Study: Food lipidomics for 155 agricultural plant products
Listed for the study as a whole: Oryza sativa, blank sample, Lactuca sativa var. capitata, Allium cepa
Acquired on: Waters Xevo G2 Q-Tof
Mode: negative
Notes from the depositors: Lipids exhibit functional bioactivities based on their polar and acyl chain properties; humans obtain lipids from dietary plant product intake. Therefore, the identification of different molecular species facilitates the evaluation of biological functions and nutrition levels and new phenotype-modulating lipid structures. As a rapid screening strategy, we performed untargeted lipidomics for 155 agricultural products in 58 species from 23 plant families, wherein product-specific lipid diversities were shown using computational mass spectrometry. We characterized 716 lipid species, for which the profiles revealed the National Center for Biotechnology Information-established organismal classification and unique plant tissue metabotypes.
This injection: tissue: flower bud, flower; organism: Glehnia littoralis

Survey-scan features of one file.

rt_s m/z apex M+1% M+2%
439 1088.8588 3.1e2 79 -
439 759.6179 2.4e2 - -
439 836.6089 2.0e2 - -
439 962.7673 2.5e2 - -
440 144.8815 4.6e2 - -
440 320.7135 3.9e2 - -
440 106.0420 2.8e2 - -
440 929.7412 7.1e2 55 -
440 324.7133 3.1e2 - -
440 729.6189 6.8e2 61 -
440 734.4551 6.2e2 - -
440 322.7179 3.8e2 - -
440 300.2028 2.0e2 - -
441 195.8141 8.4e2 - -
441 760.4635 6.0e2 - -
441 121.0400 2.3e2 - -
441 674.4740 5.3e2 - -
441 589.4670 5.3e2 - -
441 755.4389 2.0e2 - -
441 793.4265 3.5e2 - -
442 130.0408 2.9e2 - -
442 701.5088 3.9e2 - -
442 123.0581 2.9e2 - -
443 941.7372 8.8e2 - -
443 195.8109 7.2e2 - -
443 674.4976 4.3e2 - -
443 826.5568 3.8e2 - -
443 1399.9450 2.7e2 - -
444 1449.9862 8.3e2 - -
444 753.4139 2.1e2 - -
444 136.0484 3.3e2 - -
444 107.0221 3.0e2 - -
444 759.4623 2.4e2 - -
444 159.9762 6.7e2 - -
444 1451.9501 3.5e2 - -
445 144.8804 7.2e2 - -
445 930.7405 2.8e2 - -
445 760.4667 5.2e2 - -
445 920.7397 2.3e2 - -
445 485.2750 2.2e2 - -
